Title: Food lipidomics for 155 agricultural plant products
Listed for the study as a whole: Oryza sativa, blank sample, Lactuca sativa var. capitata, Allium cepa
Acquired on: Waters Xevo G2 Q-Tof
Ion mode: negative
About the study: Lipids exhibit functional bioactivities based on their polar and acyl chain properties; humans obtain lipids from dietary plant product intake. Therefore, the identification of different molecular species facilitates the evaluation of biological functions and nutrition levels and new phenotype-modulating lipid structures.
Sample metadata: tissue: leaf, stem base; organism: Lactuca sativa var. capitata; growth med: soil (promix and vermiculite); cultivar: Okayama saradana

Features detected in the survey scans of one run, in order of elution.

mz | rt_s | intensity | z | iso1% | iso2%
937.528 | 672 | 2.5e2 | - | - | -
318.714 | 672 | 2.3e2 | - | - | -
148.052 | 672 | 2.2e2 | - | - | -
146.965 | 672 | 1.7e2 | - | - | -
669.454 | 673 | 6.4e2 | - | - | -
697.484 | 673 | 3.2e2 | - | - | -
182.843 | 673 | 1.6e2 | - | - | -
672.473 | 673 | 5.4e2 | - | - | -
158.976 | 674 | 6.4e2 | - | - | -
696.465 | 674 | 4.1e2 | - | - | -
136.051 | 674 | 2.4e2 | - | - | -
199.802 | 674 | 2.1e2 | - | - | -
672.465 | 674 | 3.2e2 | 1 | 55 | -
197.809 | 675 | 3.1e2 | - | - | -
320.710 | 675 | 3.6e2 | - | - | -
144.877 | 675 | 3.2e2 | - | - | -
485.280 | 675 | 2.5e2 | - | - | -
670.450 | 675 | 2.9e2 | - | - | -
692.441 | 676 | 1.9e2 | - | - | -
320.718 | 676 | 3.2e2 | - | - | -
322.718 | 676 | 2.8e2 | - | - | -
758.456 | 676 | 1.5e2 | - | - | -
696.478 | 677 | 2.9e2 | - | - | -
694.455 | 677 | 2.6e2 | - | - | -
937.539 | 677 | 2.4e2 | 1 | 73 | -
697.467 | 677 | 2.4e2 | - | - | -
123.054 | 678 | 1.8e2 | - | - | -
144.881 | 678 | 3.2e2 | - | - | -
106.040 | 678 | 2.3e2 | - | - | -
110.035 | 679 | 1.6e2 | - | - | -
166.060 | 679 | 1.6e2 | - | - | -
158.971 | 679 | 3.6e2 | - | - | -
123.058 | 679 | 2.9e2 | - | - | -
769.426 | 680 | 2.1e2 | - | - | -
142.878 | 680 | 2.9e2 | - | - | -
694.448 | 680 | 2.5e2 | - | - | -
195.810 | 680 | 2.2e2 | - | - | -
951.510 | 680 | 1.8e2 | - | - | -
157.931 | 680 | 1.7e2 | - | - | -
158.976 | 680 | 4.7e2 | - | - | -
739.446 | 681 | 2.3e2 | - | - | -
937.515 | 681 | 2.0e2 | - | - | -
124.049 | 681 | 1.5e2 | - | - | -
197.812 | 681 | 5.5e2 | - | - | -
322.714 | 681 | 3.6e2 | - | - | -
697.472 | 682 | 2.6e2 | - | - | -
107.027 | 682 | 1.5e2 | - | - | -
159.978 | 683 | 1.8e2 | - | - | -
696.466 | 683 | 5.3e2 | - | - | -
758.462 | 683 | 2.2e2 | - | - | -
729.423 | 683 | 1.8e2 | - | - | -
672.470 | 683 | 4.8e2 | - | - | -
691.435 | 683 | 1.5e2 | - | - | -
673.481 | 684 | 4.9e2 | - | - | -
146.966 | 684 | 2.4e2 | - | - | -
670.451 | 684 | 2.3e2 | - | - | -
112.999 | 684 | 2.2e2 | - | - | -
158.977 | 684 | 4.9e2 | - | - | -
130.040 | 684 | 4.5e2 | - | - | -
158.973 | 685 | 5.1e2 | - | - | -
142.883 | 685 | 3.9e2 | - | - | -
124.052 | 685 | 2.1e2 | - | - | -
694.460 | 685 | 3.7e2 | - | - | -
951.500 | 685 | 1.6e2 | - | - | -
137.008 | 685 | 1.9e2 | - | - | -
134.032 | 685 | 1.8e2 | - | - | -
938.523 | 686 | 3.3e2 | - | - | -
139.008 | 686 | 3.3e2 | - | - | -
697.483 | 686 | 4.3e2 | 1 | 28 | -
320.715 | 686 | 1.9e2 | - | - | -
195.814 | 686 | 1.5e2 | - | - | -
136.056 | 686 | 2.4e2 | - | - | -
148.053 | 686 | 1.5e2 | - | - | -
322.711 | 686 | 4.4e2 | - | - | -
134.037 | 687 | 1.8e2 | - | - | -
144.879 | 687 | 2.6e2 | - | - | -
159.983 | 687 | 2.2e2 | - | - | -
197.807 | 688 | 3.0e2 | - | - | -
157.929 | 688 | 1.8e2 | - | - | -
939.530 | 689 | 1.9e2 | - | - | -
195.811 | 689 | 1.7e2 | - | - | -
320.716 | 689 | 1.5e2 | - | - | -
322.718 | 690 | 3.1e2 | - | - | -
106.041 | 690 | 2.3e2 | - | - | -
320.726 | 690 | 4.5e2 | - | - | -
197.812 | 690 | 1.9e2 | - | - | -
951.519 | 690 | 2.2e2 | - | - | -
142.883 | 691 | 3.5e2 | - | - | -
322.712 | 691 | 3.2e2 | - | - | -
694.474 | 691 | 1.7e2 | - | - | -
136.056 | 691 | 1.5e2 | - | - | -
669.446 | 691 | 5.2e2 | - | - | -
187.940 | 691 | 2.2e2 | - | - | -
139.015 | 692 | 2.0e2 | - | - | -
698.483 | 692 | 3.8e2 | - | - | -
672.464 | 692 | 4.8e2 | - | - | -
670.447 | 692 | 3.3e2 | - | - | -
158.974 | 692 | 4.4e2 | - | - | -
694.447 | 692 | 2.5e2 | - | - | -
169.876 | 692 | 1.6e2 | - | - | -
673.468 | 693 | 3.8e2 | - | - | -
318.711 | 693 | 1.9e2 | - | - | -
201.953 | 693 | 1.4e2 | - | - | -
130.035 | 693 | 2.3e2 | - | - | -
699.478 | 693 | 2.3e2 | - | - | -
100.933 | 693 | 6.3e2 | - | - | -
672.472 | 694 | 4.2e2 | - | - | -
139.007 | 694 | 3.0e2 | - | - | -
123.060 | 694 | 2.4e2 | - | - | -
322.713 | 694 | 2.4e2 | - | - | -
134.037 | 694 | 2.0e2 | - | - | -
734.456 | 695 | 1.6e2 | - | - | -
100.940 | 695 | 3.4e2 | - | - | -
146.964 | 695 | 3.0e2 | - | - | -
110.042 | 695 | 2.7e2 | - | - | -
953.517 | 695 | 1.6e2 | - | - | -
231.937 | 695 | 2.6e2 | - | - | -
756.456 | 695 | 2.1e2 | - | - | -
670.449 | 695 | 1.9e2 | - | - | -
694.458 | 696 | 2.8e2 | - | - | -
672.474 | 696 | 4.1e2 | - | - | -
127.050 | 696 | 2.8e2 | - | - | -
100.936 | 696 | 4.1e2 | - | - | -
142.881 | 697 | 2.3e2 | - | - | -
669.453 | 698 | 3.8e2 | - | - | -
759.480 | 698 | 3.4e2 | - | - | -
322.712 | 698 | 3.4e2 | - | - | -
756.440 | 698 | 2.5e2 | 1 | 52 | -
219.850 | 698 | 1.7e2 | - | - | -
123.057 | 698 | 2.1e2 | - | - | -
146.963 | 698 | 1.7e2 | - | - | -
136.052 | 698 | 2.1e2 | - | - | -
697.472 | 699 | 3.0e2 | - | - | -
187.943 | 699 | 2.6e2 | - | - | -
938.533 | 699 | 4.2e2 | - | - | -
100.933 | 700 | 4.7e2 | - | - | -
148.050 | 700 | 1.8e2 | - | - | -
755.437 | 701 | 2.0e2 | - | - | -
769.451 | 701 | 1.9e2 | - | - | -
672.469 | 701 | 5.1e2 | - | - | -
322.714 | 701 | 3.2e2 | - | - | -
694.451 | 701 | 2.3e2 | - | - | -
146.876 | 701 | 2.3e2 | - | - | -
669.446 | 702 | 5.5e2 | - | - | -
158.975 | 702 | 6.1e2 | - | - | -
696.474 | 703 | 6.6e2 | 1 | 56 | -
937.526 | 703 | 2.7e2 | - | - | -
134.037 | 704 | 2.0e2 | - | - | -
699.482 | 704 | 1.9e2 | - | - | -
756.435 | 704 | 1.7e2 | - | - | -
694.465 | 704 | 5.2e2 | - | - | -
106.041 | 704 | 2.2e2 | - | - | -
112.999 | 704 | 1.5e2 | - | - | -
231.933 | 705 | 2.9e2 | - | - | -
694.450 | 705 | 2.5e2 | - | - | -
169.877 | 705 | 1.6e2 | - | - | -
672.459 | 705 | 3.7e2 | - | - | -
951.521 | 705 | 2.0e2 | - | - | -
691.425 | 705 | 1.7e2 | - | - | -
320.721 | 705 | 1.7e2 | - | - | -
696.475 | 706 | 4.1e2 | - | - | -
734.471 | 706 | 1.7e2 | - | - | -
697.478 | 706 | 4.7e2 | 1 | 64 | -
123.059 | 706 | 2.8e2 | - | - | -
146.969 | 706 | 2.6e2 | - | - | -
139.007 | 706 | 3.0e2 | - | - | -
127.049 | 706 | 1.9e2 | - | - | -
136.051 | 706 | 3.5e2 | - | - | -
187.940 | 706 | 1.9e2 | - | - | -
756.454 | 707 | 3.2e2 | - | - | -
938.514 | 707 | 2.6e2 | - | - | -
673.473 | 707 | 3.9e2 | - | - | -
107.030 | 707 | 2.0e2 | - | - | -
100.933 | 707 | 4.4e2 | - | - | -
322.714 | 708 | 2.1e2 | - | - | -
672.456 | 708 | 5.5e2 | - | - | -
142.887 | 708 | 1.7e2 | - | - | -
148.052 | 708 | 1.8e2 | - | - | -
691.430 | 708 | 1.5e2 | - | - | -
694.445 | 709 | 4.6e2 | - | - | -
756.441 | 709 | 2.6e2 | - | - | -
142.882 | 709 | 2.4e2 | - | - | -
139.010 | 709 | 1.9e2 | - | - | -
739.453 | 709 | 1.8e2 | - | - | -
158.974 | 709 | 5.8e2 | - | - | -
669.450 | 709 | 4.2e2 | - | - | -
697.482 | 709 | 3.8e2 | 1 | 55 | -
698.477 | 709 | 3.2e2 | - | - | -
106.043 | 709 | 2.0e2 | - | - | -
199.804 | 709 | 1.8e2 | - | - | -
320.711 | 710 | 1.8e2 | - | - | -
158.976 | 710 | 3.3e2 | - | - | -
672.472 | 711 | 5.0e2 | - | - | -
146.966 | 711 | 3.6e2 | - | - | -
734.466 | 711 | 2.6e2 | - | - | -
320.719 | 711 | 2.2e2 | - | - | -
696.462 | 711 | 3.9e2 | - | - | -
324.713 | 711 | 2.6e2 | - | - | -
937.539 | 711 | 2.2e2 | 1 | 76 | -
139.005 | 712 | 1.9e2 | - | - | -
